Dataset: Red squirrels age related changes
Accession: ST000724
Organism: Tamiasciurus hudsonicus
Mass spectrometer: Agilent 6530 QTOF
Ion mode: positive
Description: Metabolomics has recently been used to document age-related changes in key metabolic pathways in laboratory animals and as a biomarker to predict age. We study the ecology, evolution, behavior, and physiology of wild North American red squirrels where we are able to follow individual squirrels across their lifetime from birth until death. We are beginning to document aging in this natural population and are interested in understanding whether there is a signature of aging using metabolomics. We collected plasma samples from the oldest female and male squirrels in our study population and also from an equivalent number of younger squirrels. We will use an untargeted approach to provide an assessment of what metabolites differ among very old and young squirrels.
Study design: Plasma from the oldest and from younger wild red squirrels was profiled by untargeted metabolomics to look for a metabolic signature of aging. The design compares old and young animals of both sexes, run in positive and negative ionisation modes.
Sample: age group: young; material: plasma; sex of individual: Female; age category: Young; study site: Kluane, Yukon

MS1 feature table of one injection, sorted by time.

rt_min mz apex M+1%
27.05 601.341 6.2e3 34
27.05 182.971 6.1e3 -
27.05 98.962 3.4e3 -
27.06 786.604 5.8e3 -
27.06 601.518 2.6e3 41
27.06 923.749 2.4e3 -
27.06 910.992 9.6e3 -
27.06 923.015 2.5e3 -
27.07 865.726 1.4e4 -
27.07 705.573 6.9e3 -
27.07 370.355 6.0e3 20
27.07 955.774 2.9e3 -
27.07 910.549 2.8e3 -
27.07 860.770 2.7e3 -
27.07 810.602 2.7e3 -
27.08 763.181 3.2e3 76
27.09 666.610 4.1e3 -
27.09 758.224 3.3e3 68
27.09 788.629 3.2e3 -
27.09 627.536 3.0e3 -
27.09 158.999 3.0e3 -
27.09 893.715 2.6e3 -
27.10 603.535 9.8e3 46
27.10 638.574 5.6e3 46
27.11 668.538 4.6e3 -
27.11 872.769 3.7e3 -
27.12 142.990 5.3e3 -
27.13 667.535 1.1e4 -
27.13 873.770 2.6e3 -
27.14 185.110 2.7e3 -
27.15 942.792 3.5e3 -
27.15 147.954 2.9e3 -
27.17 420.320 7.2e3 53
27.17 941.778 3.9e3 -
27.18 186.982 1.5e4 -
27.18 961.741 2.6e3 -
27.20 169.984 6.2e3 -
27.20 913.719 4.7e3 -
27.20 891.715 2.5e3 -
27.21 895.727 2.3e3 -
27.21 815.700 5.5e3 68
27.22 188.978 2.7e3 -
27.24 876.777 8.1e3 -
27.25 784.610 2.3e3 63
27.26 934.730 1.1e4 -
27.26 939.744 2.4e3 -
27.27 788.614 2.5e3 -
27.27 910.552 2.5e3 -
27.27 64.016 2.5e3 -
27.29 763.623 1.0e4 59
27.29 173.962 7.1e3 -
27.30 828.704 5.1e3 36
27.30 885.550 2.7e3 -
27.30 787.625 2.4e3 -
27.31 883.764 1.0e4 -
27.31 956.788 2.9e3 -
27.31 810.593 2.3e3 -
27.31 99.969 1.5e4 -
27.31 159.983 6.1e3 -
27.31 92.967 2.4e3 -
27.32 868.683 2.5e3 -
27.32 890.741 2.5e3 -
27.33 827.701 1.0e4 -
27.33 867.696 6.7e3 -
27.33 673.587 3.1e3 -
27.33 214.988 2.9e3 -
27.33 139.983 2.5e3 -
27.34 930.814 3.5e3 -
27.34 711.570 3.0e3 -
27.35 889.703 4.4e3 -
27.35 155.003 3.6e3 -
27.35 158.998 3.0e3 -
27.35 158.013 2.5e3 -
27.35 957.786 2.4e3 -
27.37 167.067 2.9e3 -
27.37 97.968 2.7e3 -
27.37 788.604 2.5e3 -
27.38 951.749 3.0e3 -
27.39 138.972 4.1e3 -
27.39 932.798 2.7e3 -
27.41 935.734 8.0e3 -
27.41 176.953 5.2e3 -
27.41 925.778 2.4e3 -
27.41 931.801 2.9e3 -
27.42 914.754 2.6e3 -
27.43 884.765 3.0e3 -
27.44 864.649 4.3e3 -
27.45 834.681 6.2e3 62
27.45 936.740 4.2e3 -
27.46 577.520 2.6e3 -
27.47 676.621 2.7e3 54
27.47 654.640 2.6e3 55
27.47 870.748 2.3e3 -
27.48 812.676 2.5e3 -
27.49 867.726 3.1e3 -
27.51 884.772 3.0e3 67
27.51 893.721 4.6e3 -
27.51 914.755 2.8e3 -
27.52 185.988 3.0e3 -
27.52 758.590 2.4e3 57
